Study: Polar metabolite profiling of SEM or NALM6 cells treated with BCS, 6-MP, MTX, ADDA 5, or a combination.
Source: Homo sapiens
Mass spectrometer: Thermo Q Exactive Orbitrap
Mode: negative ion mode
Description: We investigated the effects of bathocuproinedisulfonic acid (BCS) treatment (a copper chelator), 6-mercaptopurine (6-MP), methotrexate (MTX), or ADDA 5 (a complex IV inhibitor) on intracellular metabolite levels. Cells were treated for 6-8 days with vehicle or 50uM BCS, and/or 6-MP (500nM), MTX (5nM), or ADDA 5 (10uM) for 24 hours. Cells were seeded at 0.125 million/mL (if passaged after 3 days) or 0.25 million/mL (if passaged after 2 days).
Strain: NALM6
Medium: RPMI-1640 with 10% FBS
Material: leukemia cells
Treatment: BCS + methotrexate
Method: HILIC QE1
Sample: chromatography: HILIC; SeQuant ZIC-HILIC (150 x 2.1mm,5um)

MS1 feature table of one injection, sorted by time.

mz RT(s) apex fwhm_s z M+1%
382.995 141 5.7e5 6 - -
219.078 141 5.7e5 10 - -
339.084 141 5.6e5 3 - -
157.087 141 5.5e5 16 - -
373.992 141 5.5e5 6 - -
534.047 141 5.4e5 3 - -
237.088 141 5.4e5 7 - -
207.078 141 5.2e5 6 - -
513.068 141 5.1e5 5 - -
103.030 141 4.9e5 21 - -
295.899 141 4.9e5 3 - -
183.041 141 4.5e5 23 - -
507.101 141 4.4e5 5 1 43
336.978 141 4.4e5 3 - -
239.031 141 4.2e5 4 - -
105.046 143 2.6e6 23 - -
199.976 144 6.5e6 6 - -
192.013 144 6.3e6 16 1 12
122.044 144 4.1e6 23 - -
135.062 144 3.4e6 10 - -
135.051 144 3.2e6 10 - -
134.049 144 3.0e6 6 - -
106.017 144 2.6e6 18 - -
126.996 144 2.5e6 8 1 12
279.993 144 2.5e6 5 - -
112.041 144 2.4e6 16 - -
94.030 144 2.1e6 6 - -
95.025 144 2.1e6 14 - -
135.061 144 2.0e6 10 - -
197.013 144 2.0e6 5 - -
153.023 144 1.6e6 6 - -
93.046 144 1.5e6 14 - -
143.980 144 1.5e6 16 - -
129.056 144 1.2e6 19 - -
162.039 144 1.1e6 6 - -
140.035 144 1.0e6 24 - -
471.992 144 9.8e5 5 - -
86.025 144 8.7e5 32 - -
111.057 144 8.4e5 18 - -
199.010 144 7.0e5 5 - -
